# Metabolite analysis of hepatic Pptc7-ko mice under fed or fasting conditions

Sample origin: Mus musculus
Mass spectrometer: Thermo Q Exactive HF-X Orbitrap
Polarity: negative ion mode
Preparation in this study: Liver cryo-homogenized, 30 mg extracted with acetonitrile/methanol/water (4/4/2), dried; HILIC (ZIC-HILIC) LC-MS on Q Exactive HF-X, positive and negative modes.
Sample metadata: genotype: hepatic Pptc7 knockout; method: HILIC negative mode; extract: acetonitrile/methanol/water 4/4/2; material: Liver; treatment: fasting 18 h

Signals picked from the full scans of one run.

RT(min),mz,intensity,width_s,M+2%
11.09,332.1098,2.6e6,4,-
11.09,88.9870,2.3e6,7,-
11.09,129.0184,2.3e6,4,-
11.09,283.0491,2.1e6,3,-
11.09,339.0753,9.3e5,6,-
11.09,85.0285,9.3e5,4,-
11.09,272.0551,8.6e5,3,-
11.09,258.0288,8.4e5,4,-
11.09,536.0682,8.3e5,4,-
11.09,294.0379,6.6e5,3,-
11.09,301.9926,5.9e5,4,-
11.09,390.8585,5.7e5,2,-
11.09,267.0275,5.3e5,4,-
11.10,439.5660,1.4e6,3,-
11.10,358.0363,1.2e6,3,-
11.10,259.9866,1.0e6,5,-
11.10,412.0039,6.2e5,4,-
11.10,197.9856,5.2e5,5,-
11.10,298.0696,3.3e6,3,-
11.10,161.0577,2.3e6,4,-
11.10,114.0550,2.1e6,7,-
11.10,303.0833,1.5e6,4,-
11.10,220.0278,1.1e6,5,-
11.10,219.0505,9.9e5,3,-
11.10,202.0172,9.3e5,4,-
11.10,214.0480,9.2e5,3,-
11.10,335.1570,8.9e5,3,-
11.10,157.0132,6.9e5,3,-
11.10,256.0912,5.7e5,5,-
11.11,271.0570,4.6e6,4,-
11.11,98.0601,3.4e6,5,-
11.11,343.1120,2.4e6,3,-
11.11,235.9532,2.1e6,3,-
11.11,332.1712,1.9e6,5,-
11.11,334.0265,1.5e6,5,-
11.11,357.1391,8.9e5,3,-
11.11,198.0169,7.7e5,5,-
11.11,143.0339,7.3e5,5,-
11.11,223.0567,6.5e5,3,-
11.11,197.0215,5.7e5,3,-
11.11,242.0644,5.7e5,4,-
11.11,159.5641,5.6e5,4,-
11.11,365.0935,5.2e5,3,-
11.12,189.0761,1.6e6,5,-
11.12,171.0402,9.3e5,6,-
11.12,96.0081,6.6e5,4,-
11.12,203.0920,5.1e5,5,-
11.13,203.0668,2.4e6,4,-
11.13,506.0793,1.1e6,3,-
11.13,185.0559,8.2e5,4,-
11.13,129.0548,7.1e5,7,-
11.14,113.9355,2.5e6,2,-
11.14,322.6529,1.8e6,4,-
11.14,323.3985,9.8e5,4,-
11.14,613.1034,7.7e5,2,-
11.15,436.9726,2.2e6,2,-
11.15,91.0291,9.0e5,6,-
11.15,323.4111,7.1e5,4,-
11.16,239.0227,4.1e6,3,-
11.16,588.0748,3.9e6,4,-
11.16,345.0101,3.0e6,3,-
11.16,422.5286,1.8e6,3,-
11.16,748.9873,1.8e6,2,-
11.16,405.0313,1.7e6,3,-
11.16,504.9796,1.5e6,3,-
11.16,427.0012,1.4e6,3,-
11.16,766.9984,1.4e6,2,-
11.16,574.9711,1.3e6,3,-
11.16,457.0499,1.2e6,3,-
11.16,669.0464,1.2e6,3,-
11.16,556.9603,1.2e6,5,-
11.16,280.0227,1.1e6,3,-
11.16,671.0098,1.0e6,2,-
11.16,120.0373,9.5e5,34,-
11.16,349.0254,7.5e5,3,-
11.16,670.0918,6.4e5,3,-
11.16,285.0282,6.3e5,5,-
11.16,443.5068,6.1e5,3,-
11.16,211.0008,5.8e5,4,-
11.16,246.9777,5.2e5,3,-
11.17,500.9310,4.1e6,4,8
11.17,269.0335,2.5e6,4,-
11.17,279.5663,8.0e5,5,-
11.17,304.1036,6.1e5,4,-
11.17,414.1071,5.7e5,3,-
11.18,76.9689,6.6e5,24,-
11.18,476.9768,6.2e5,3,-
11.18,262.0567,5.6e5,4,-
11.18,536.9437,5.4e5,3,-
11.19,554.9545,3.6e6,3,-
11.19,222.9774,2.7e6,3,-
11.19,140.9602,1.7e6,3,-
11.19,284.9500,1.5e6,4,-
11.19,283.9438,7.2e5,2,-
11.19,156.9355,6.9e5,4,-
11.19,211.9100,6.1e5,3,-
11.19,572.9650,6.0e5,3,-
11.20,210.9099,4.6e6,3,-
11.20,189.9614,4.0e6,4,-
11.20,362.9277,3.6e6,4,12
11.20,326.9063,2.4e6,4,-
11.20,492.0666,1.9e6,4,-
11.20,313.0597,1.8e6,4,-
11.20,295.0333,1.8e6,4,-
11.20,267.9390,1.6e6,4,-
11.20,200.9932,1.3e6,3,-
11.20,268.9364,1.3e6,4,-
11.20,420.8885,1.3e6,2,-
11.20,152.0014,1.2e6,5,-
11.20,131.0452,1.2e6,4,-
11.20,296.0444,1.2e6,4,-
11.20,264.9338,9.9e5,3,-
11.20,260.0774,9.7e5,4,-
11.20,360.9218,7.5e5,3,-
11.20,276.9313,6.4e5,8,-
11.20,290.9942,5.4e5,5,-
11.21,166.0171,1.7e6,7,-
11.21,252.9145,1.7e6,4,-
11.21,340.9964,1.6e6,3,-
11.21,386.9832,1.4e6,4,-
11.21,598.0006,9.7e5,3,-
11.21,196.8941,8.9e5,4,-
11.21,85.0284,8.6e5,4,-
11.21,170.9512,8.5e5,3,-
11.21,307.9880,8.2e5,4,-
11.21,99.0077,7.8e5,5,-
11.21,289.8877,7.7e5,3,-
11.21,254.9909,7.5e5,3,-
11.21,734.9820,7.2e5,2,-
11.21,578.1266,6.9e5,3,-
11.21,499.0604,6.6e5,3,-
11.21,379.9850,6.3e5,3,-
11.21,373.0105,6.3e5,4,-
11.21,622.9906,6.0e5,3,-
11.21,278.9399,5.8e5,3,-
11.21,370.9131,5.6e5,3,-
11.21,340.4981,5.5e5,3,-
11.22,327.9982,6.2e5,3,-
11.22,137.9856,5.1e5,25,-
11.23,246.0616,3.3e6,3,-
11.23,336.8982,2.0e6,9,-
11.23,581.9767,1.9e6,4,-
11.23,740.1327,1.0e6,3,-
11.23,228.0509,1.0e6,3,-
11.23,91.0290,8.6e5,2,-
11.23,312.8555,7.4e5,5,-
11.23,309.8555,6.5e5,4,-
11.23,210.9912,6.1e5,5,-
11.23,312.8986,6.1e5,5,-
11.23,313.0041,5.4e5,10,-
11.23,306.8567,5.2e5,4,-
11.24,310.9018,4.8e6,6,-
11.24,236.9875,3.4e6,8,11
11.24,292.8913,3.4e6,6,-
11.24,165.0397,2.9e6,11,-
11.24,135.0289,2.1e6,12,-
11.24,199.0007,1.4e6,4,-
11.24,337.0553,1.4e6,4,-
11.24,201.0249,1.3e6,25,-
11.24,276.9784,1.2e6,3,-
11.24,485.9888,1.1e6,4,-
11.24,235.9912,6.9e5,8,-
11.24,293.8907,6.9e5,5,-
11.24,308.0809,6.0e5,4,-
11.24,425.4517,5.6e5,4,-
11.24,294.8879,5.3e5,6,-
11.25,448.0039,4.5e6,4,-
11.25,195.9051,3.9e6,7,-
11.25,147.0290,3.1e6,5,-
11.25,272.8830,2.6e6,5,-
11.25,209.0297,2.4e6,11,-
11.25,87.0077,1.8e6,15,-
11.25,187.1080,1.8e6,4,-
11.25,370.8685,1.4e6,4,-
11.25,192.9107,1.3e6,7,-
11.25,133.1114,8.2e5,4,-
11.25,314.9651,7.3e5,5,-
11.25,232.0458,6.8e5,3,-
11.25,235.0456,5.7e5,5,-
11.26,523.1679,2.3e6,3,-
11.26,235.9532,2.0e6,3,-
11.26,236.0230,1.9e6,3,-
11.26,587.1276,1.3e6,3,-
11.26,208.9340,1.2e6,3,-
11.26,502.9940,9.5e5,3,-
11.26,132.9859,6.7e5,10,-
11.26,223.0930,6.2e5,4,-
11.26,364.5077,6.0e5,4,-
11.26,213.0164,5.8e5,7,-
11.26,132.9139,1.2e6,4,-
11.26,154.8759,7.4e5,8,-
11.26,355.5025,5.9e5,4,-
11.27,171.1484,2.0e6,6,-
11.27,407.0057,1.2e6,7,-
11.27,326.0211,1.1e6,4,-
11.27,652.0465,1.1e6,4,-
11.27,260.0884,7.1e5,7,-
11.28,610.1127,8.1e5,6,-
11.28,369.0212,7.6e5,4,-
11.29,519.0531,2.5e6,3,-
